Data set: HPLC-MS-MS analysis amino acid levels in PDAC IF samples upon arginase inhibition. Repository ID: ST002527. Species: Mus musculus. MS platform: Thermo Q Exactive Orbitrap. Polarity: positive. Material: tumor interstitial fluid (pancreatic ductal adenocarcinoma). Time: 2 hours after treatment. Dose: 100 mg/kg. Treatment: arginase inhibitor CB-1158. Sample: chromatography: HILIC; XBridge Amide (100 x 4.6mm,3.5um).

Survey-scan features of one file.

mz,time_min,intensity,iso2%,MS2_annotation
105.0422,3.38,2.7e6,-,
352.3204,3.40,2.7e6,-,
354.3361,3.40,1.6e6,-,
336.3255,3.40,1.6e6,-,
393.2853,3.42,1.3e8,3,
414.2147,3.42,4.9e7,-,
434.3115,3.42,4.6e7,3,
398.2406,3.42,2.6e7,2,
376.2585,3.42,2.3e7,3,
376.3414,3.42,9.1e6,2,
359.3150,3.42,3.3e6,5,
386.2084,3.42,2.4e6,4,
348.3101,3.42,1.6e6,25,
418.3518,3.42,9.7e5,-,
415.2108,3.44,2.3e8,4,
390.3208,3.44,4.3e7,3,C21H44NO5+
373.2942,3.44,1.1e7,2,
355.2835,3.44,9.6e6,2,
411.2500,3.44,9.2e6,5,
395.2760,3.44,4.7e6,18,
114.0661,3.44,2.2e6,-,
397.2002,3.44,1.6e6,12,
431.3471,3.44,1.5e6,-,
299.1483,3.44,9.6e5,-,
432.2370,3.47,2.1e8,4,
453.1664,3.47,1.1e8,5,
437.1924,3.47,2.2e7,4,
83.0602,3.47,1.3e7,-,
119.0854,3.47,9.2e6,-,
281.1379,3.47,8.7e6,1,
135.0802,3.47,4.4e6,-,
81.0446,3.47,4.1e6,-,
295.1171,3.47,1.7e6,-,
357.2995,3.51,1.3e6,-,
433.3508,3.51,9.7e5,-,
473.2636,3.54,4.0e7,5,
404.2063,3.54,3.5e7,4,C22H30NO6+
387.1923,3.54,1.5e7,3,
387.1798,3.54,1.2e7,4,
450.3780,3.54,9.9e6,3,
256.2268,3.54,2.2e6,-,
274.0836,3.54,2.1e6,-,
362.2895,3.54,1.8e6,-,
471.3073,3.54,1.6e6,18,
249.2058,3.54,1.6e6,-,
375.3100,3.54,1.5e6,-,
384.3831,3.54,1.5e6,-,
415.3402,3.54,1.3e6,-,
392.3370,3.54,1.1e6,-,
425.1355,3.56,1.5e7,6,
404.2185,3.56,1.4e7,9,
445.2324,3.56,8.6e6,4,
445.2455,3.56,5.8e6,6,
425.1482,3.56,3.1e6,8,
409.1614,3.56,2.6e6,3,
409.1745,3.56,2.1e6,4,
431.2057,3.56,1.8e6,-,
422.3468,3.56,1.7e6,-,
316.2841,3.56,1.4e6,-,
455.3331,3.56,1.1e6,9,
192.1380,3.56,1.1e6,-,
448.3367,3.56,1.1e6,-,
408.3680,3.56,1.1e6,-,
297.1328,3.58,1.6e6,-,
448.2320,3.58,1.6e6,-,
470.3495,3.58,1.3e6,-,
492.3622,3.58,1.1e6,-,
211.1690,3.58,9.8e5,-,
228.1955,3.60,4.2e7,1,C13H26NO2+
83.0603,3.63,1.4e7,-,
83.0603,3.65,1.4e7,-,
214.1799,3.65,1.1e7,1,
81.0447,3.65,4.5e6,-,
288.2530,3.65,3.1e6,-,
250.1775,3.65,2.1e6,7,
266.1515,3.65,2.0e6,7,
286.2485,3.65,1.5e6,-,
316.3205,3.65,1.4e6,-,
420.2012,3.67,9.7e5,-,
288.2893,3.70,1.9e6,-,
207.1589,3.72,1.2e7,1,C10H23O4+
224.1854,3.72,5.0e6,-,
171.1490,3.72,2.2e6,-,C9H19N2O+
358.3672,3.87,4.8e6,3,C22H48NO2+
81.0447,3.94,3.8e6,-,
360.3618,3.94,3.5e6,3,
298.3464,3.97,1.1e6,-,
332.3306,3.99,2.7e7,3,C23H42N+
83.0603,3.99,1.3e7,-,
81.0447,3.99,4.2e6,-,
288.2893,3.99,1.3e6,-,
425.1692,4.01,4.2e7,6,
304.2994,4.01,2.0e7,2,
409.1953,4.01,1.4e7,2,
463.1251,4.01,3.8e6,13,
483.2224,4.01,3.1e6,7,
447.1511,4.01,3.0e6,6,
467.2482,4.01,1.9e6,-,
387.2134,4.04,2.3e8,3,
445.2665,4.04,1.7e7,3,
284.3308,4.04,4.2e6,-,
212.1642,4.04,2.4e6,-,
198.0523,4.04,1.5e6,-,
428.3727,4.04,1.3e6,-,
496.3389,4.06,3.7e7,2,LPC 16:0; C24H50NO7P [M+H]+
400.3413,4.06,2.6e6,-,
426.3571,4.06,2.5e6,-,
114.0661,4.06,2.1e6,-,
424.3413,4.06,1.5e6,-,
482.3597,4.06,1.2e6,-,
256.2996,4.06,1.2e6,-,
494.3234,4.06,9.3e5,-,
467.1796,4.08,1.6e6,-,
230.2476,4.08,1.4e6,-,
181.0281,4.13,1.4e7,1,
83.0603,4.13,1.1e7,-,
222.0547,4.13,4.2e6,-,
140.0016,4.13,1.5e6,-,
165.0508,4.13,1.3e6,13,
199.0388,4.13,1.2e6,-,
79.9896,4.15,2.3e6,-,
146.1650,4.15,2.0e6,-,
241.0493,4.15,1.8e6,-,
200.0228,4.15,1.5e6,-,
237.9786,4.15,1.1e6,9,
203.2228,4.15,1.0e6,-,
222.0048,4.18,1.4e6,-,
90.0549,4.18,1.3e6,-,
83.0603,4.20,1.1e7,-,
288.2278,4.20,1.1e6,-,
239.0788,4.30,6.3e6,2,
132.1018,4.30,2.8e6,-,C6H14NO2+
136.9401,4.30,2.5e6,15,
118.0861,4.30,1.3e6,-,C5H12NO2+
81.0447,4.32,3.4e6,-,
120.9661,4.32,1.3e6,7,
116.0705,4.32,1.1e6,-,
247.1663,4.42,9.5e5,-,
214.1411,4.44,2.7e6,-,
114.0913,4.44,2.4e6,-,
230.1150,4.44,1.1e6,7,
81.0447,4.47,3.9e6,-,
365.1565,4.51,1.1e6,6,
321.1304,4.51,9.9e5,6,
277.1044,4.56,1.2e6,-,
114.0913,4.68,2.7e6,-,
114.0661,4.68,2.2e6,-,
475.3246,4.71,1.2e6,4,
81.0447,4.73,4.6e6,-,
83.0603,4.78,1.4e7,-,
285.2281,4.85,5.4e6,1,
81.0447,4.90,4.7e6,-,
95.0603,5.00,1.5e6,-,
81.0447,5.05,5.1e6,-,
139.9145,5.10,1.6e6,-,
112.8956,5.14,2.7e6,-,
120.9661,5.14,1.2e6,-,
114.8928,5.14,1.1e6,-,
79.9896,5.17,7.0e6,9,
358.3672,5.17,4.4e6,2,C22H48NO2+
105.0422,5.17,2.9e6,-,
122.0810,5.17,9.3e5,-,
83.0603,5.19,1.4e7,-,
346.3309,5.19,1.3e6,-,
387.2133,5.21,2.1e8,3,
192.1592,5.24,5.6e7,-,Triisopropanolamine; C9H21NO3 [M+H]+
425.1692,5.24,2.0e7,6,
304.2993,5.24,1.3e7,2,
332.3306,5.24,1.0e7,3,
230.2475,5.24,5.7e6,-,
409.1951,5.24,5.5e6,2,
284.3307,5.24,4.9e6,-,
428.3727,5.24,3.6e6,-,
256.2995,5.24,2.0e6,-,
258.2789,5.24,1.5e6,-,
360.3617,5.24,1.4e6,-,
370.2583,5.24,9.7e5,-,
400.3412,5.26,1.1e7,2,
445.2664,5.26,8.4e6,3,
426.3570,5.26,7.7e6,-,
424.3413,5.26,5.5e6,-,
344.2272,5.26,3.1e6,-,
300.2012,5.26,3.1e6,2,
256.1752,5.26,2.4e6,-,
448.3412,5.26,2.3e6,-,
388.2521,5.26,2.2e6,-,
365.1565,5.26,2.1e6,6,
239.1485,5.26,2.0e6,-,
409.1825,5.26,1.8e6,5,
463.1250,5.26,1.7e6,16,
453.2086,5.26,1.6e6,6,
432.2795,5.26,1.6e6,-,
476.3056,5.26,1.2e6,-,
447.1510,5.26,1.2e6,8,
483.2223,5.26,1.1e6,-,
89.0708,5.29,4.4e6,-,
195.1224,5.29,3.0e6,-,
277.1044,5.29,1.9e6,6,
321.1304,5.29,1.7e6,7,
230.1150,5.29,1.5e6,8,
214.1411,5.31,3.1e6,-,
398.3255,5.31,2.9e6,-,
233.2008,5.31,1.7e6,-,
233.0782,5.31,1.6e6,7,
123.0551,5.33,7.2e7,-,
81.0447,5.33,4.9e6,-,
227.1750,5.36,3.2e7,1,
265.1310,5.36,9.8e6,7,
249.1570,5.36,7.0e6,-,
95.0603,5.36,1.5e6,-,
396.3100,5.36,9.5e5,-,
285.2280,5.38,2.4e7,1,
83.0603,5.38,1.5e7,-,
81.0447,5.38,4.5e6,-,
189.0521,5.38,3.3e6,7,
173.0783,5.38,2.1e6,-,
151.0963,5.38,1.8e6,-,
118.0861,5.38,1.1e6,-,C5H12NO2+
372.3100,5.40,2.8e6,2,
398.3117,5.50,4.7e6,2,
340.2588,5.50,4.0e6,-,C18H34N3O3+
362.2408,5.50,3.4e6,2,
378.2146,5.50,2.4e6,6,
370.2944,5.50,2.0e6,-,C21H40NO4+
480.3440,5.50,1.4e6,-,
244.1904,5.50,1.4e6,-,
83.0603,5.52,1.3e7,-,
466.3285,5.57,1.1e6,4,
368.2788,5.62,9.6e5,-,
81.0447,5.69,4.4e6,-,
353.2316,5.69,2.0e6,2,
344.2789,5.72,1.3e6,-,
438.2973,5.74,3.3e6,3,
496.3390,5.76,1.3e8,3,LPC 16:0; C24H50NO7P [M+H]+
482.3599,5.79,5.3e6,4,C24H53NO6P+
491.2989,5.81,9.9e6,6,
130.1589,5.81,6.8e6,-,
494.3237,5.81,4.1e6,-,
482.3239,5.81,3.4e6,4,
301.2845,5.81,2.6e6,1,
453.3429,5.84,9.8e6,4,C24H45N4O4+
470.3695,5.84,1.8e6,4,
300.1987,5.84,1.7e6,5,
468.3079,5.84,1.2e6,-,
475.3248,5.86,1.5e7,3,
454.2923,5.86,2.1e6,4,
123.0552,5.88,2.5e6,-,C6H6N2O [M+H]+
228.1744,5.91,3.8e6,2,C16H22N+
132.1018,5.91,2.3e6,-,
114.0661,5.91,2.0e6,-,
316.2476,5.91,1.4e6,-,
192.1592,5.93,1.1e6,-,
289.2230,5.93,1.0e6,-,
81.0447,5.96,3.6e6,-,
314.2321,5.96,1.8e6,-,C17H32NO4+
153.0657,6.00,1.3e6,-,
199.0385,6.00,1.1e6,-,
181.0282,6.03,9.5e6,-,
155.1541,6.05,6.3e6,-,C9H19N2+
208.1541,6.05,4.2e6,-,C9H22NO4+
310.2008,6.05,1.8e6,-,
136.9401,6.08,1.7e6,-,
331.1510,6.08,1.1e6,-,
288.2165,6.10,1.6e6,-,
146.1650,6.10,1.0e6,-,spermidine; C7H19N3 [M+H]+
83.0603,6.13,1.0e7,-,
222.0547,6.13,3.0e6,-,
118.0861,6.13,1.1e6,-,C5H12NO2+
467.1797,6.17,9.9e7,3,
484.2063,6.17,2.1e7,3,C16H40NO11P2+
489.1618,6.17,8.1e6,3,C16H36NaO11P2+
353.2316,6.17,1.2e6,-,
203.1501,6.24,1.3e6,-,
183.0529,6.27,3.0e6,7,
90.0549,6.27,1.3e6,-,
61.0398,6.29,2.9e6,-,
167.0789,6.29,1.8e6,-,
202.1799,6.32,2.8e6,-,
64.0159,6.32,2.5e6,-,
241.0603,6.32,1.5e6,-,
118.0861,6.32,1.2e6,-,C5H12NO2+
146.1650,6.34,8.7e6,-,spermidine; C7H19N3 [M+H]+
200.0340,6.34,6.5e6,1,
61.0398,6.34,5.6e6,-,
219.0398,6.34,2.1e6,-,
61.0398,6.36,5.6e6,-,
102.0661,6.36,1.1e6,-,
260.1854,6.39,4.7e6,-,
387.2134,6.44,1.2e6,-,
136.9402,6.53,3.8e6,-,
473.2637,6.53,2.7e6,-,
237.9785,6.53,1.2e6,-,
118.0861,6.53,1.2e6,-,C5H12NO2+
178.1337,6.55,3.8e6,-,
158.1650,6.55,1.7e6,-,
175.0014,6.60,9.5e6,-,
83.0603,6.60,7.6e6,-,
387.2134,6.60,1.1e6,-,
268.1037,6.63,2.1e6,-,
203.2227,6.65,9.0e6,-,
215.2228,6.65,5.4e6,-,C11H27N4+
245.2333,6.65,3.4e6,2,
129.1385,6.65,1.2e6,-,
211.2729,6.65,9.3e5,-,
137.0456,6.67,9.8e7,1,
175.0014,6.67,2.0e7,7,
181.0281,6.67,1.3e7,1,
172.1191,6.67,1.0e7,-,C6H14N5O+
159.0275,6.67,8.9e6,2,
152.0218,6.67,4.3e6,6,
64.0159,6.67,3.3e6,-,
136.0482,6.67,3.1e6,42,
79.9896,6.67,2.8e6,-,
241.0492,6.67,2.5e6,-,
200.0228,6.67,2.4e6,-,
105.0422,6.67,2.3e6,-,
120.9661,6.67,1.9e6,-,
222.0047,6.67,1.9e6,-,
165.0507,6.67,1.8e6,12,
140.0015,6.67,1.4e6,-,
104.9922,6.67,1.3e6,-,
257.2333,6.67,1.0e6,-,
196.9833,6.67,9.5e5,-,
122.0811,6.67,9.3e5,-,
114.0661,6.70,2.4e7,-,
227.1247,6.70,2.0e6,-,
246.1696,6.72,1.2e7,2,
195.0987,6.72,5.8e6,6,
200.1390,6.72,4.1e6,-,
142.0860,6.72,3.9e6,-,
250.1043,6.72,2.8e6,-,
247.1663,6.72,2.0e6,-,
166.1224,6.72,1.8e6,-,
112.8956,6.72,1.3e6,-,
302.1956,6.75,3.0e6,1,
100.1119,6.75,1.6e6,-,
273.0839,6.75,1.2e6,-,
194.1173,6.75,1.0e6,-,
150.1123,6.87,5.7e6,-,
158.1537,6.90,1.4e6,-,
83.0603,6.93,3.7e6,-,
232.1539,6.98,1.8e7,1,C11H22NO4+
166.0856,7.03,4.7e6,-,C9H11NO2 [M+H]+
137.0456,7.05,3.5e7,-,
83.0603,7.05,5.6e6,-,
134.0269,7.05,3.7e6,4,
160.1330,7.05,1.6e6,-,
269.0877,7.08,1.7e7,1,
327.1404,7.08,1.2e7,-,
64.0159,7.08,2.4e6,-,
276.1800,7.08,1.3e6,-,
473.1768,7.08,1.1e6,-,
74.0963,7.08,1.1e6,-,
307.0433,7.10,1.1e7,6,
291.0694,7.10,2.4e6,-,
105.0422,7.10,1.4e6,-,
117.1133,7.10,1.1e6,-,
205.0968,7.12,4.6e7,-,Tryptophan; C11H12N2O2 [M+H]+
188.0703,7.12,1.4e7,-,
176.1131,7.15,1.5e8,-,
166.0860,7.15,8.3e7,-,C9H11NO2 [M+H]+
129.1045,7.15,2.3e7,-,
175.1100,7.15,1.2e7,-,
120.0806,7.15,1.1e7,-,
220.1175,7.15,3.1e6,-,
64.0159,7.15,2.8e6,-,
128.1012,7.15,1.6e6,-,
86.0963,7.17,8.8e6,-,
79.9896,7.17,1.8e6,-,
81.0446,7.17,1.7e6,-,
173.1282,7.19,1.1e6,-,
139.1126,7.19,9.7e5,-,
132.1017,7.21,1.9e8,-,
133.1050,7.21,1.2e7,-,
138.1156,7.21,6.6e6,-,
209.0916,7.21,2.1e6,-,
153.0899,7.21,1.2e6,-,
201.0518,7.26,1.7e6,-,
150.9765,7.26,1.1e6,-,
135.0026,7.26,1.1e6,-,
134.1172,7.26,9.3e5,-,
265.0807,7.29,4.0e6,3,
281.0545,7.29,3.6e6,14,
118.1224,7.29,1.8e6,-,
81.0446,7.29,1.7e6,-,
303.0363,7.29,1.0e6,7,
374.1927,7.29,9.9e5,-,
218.1383,7.31,4.9e7,1,
243.0988,7.31,2.2e7,3,
244.0924,7.31,5.6e6,-,
202.1183,7.31,3.0e6,3,
302.1452,7.31,2.1e6,-,
112.0504,7.31,1.9e6,-,
118.0861,7.31,1.7e6,-,C5H12NO2+
247.1661,7.31,1.4e6,-,
122.0810,7.31,1.2e6,-,
146.1649,7.33,6.5e6,-,
282.0481,7.33,3.5e6,7,
134.1173,7.33,3.0e6,-,
158.1649,7.33,1.7e6,-,
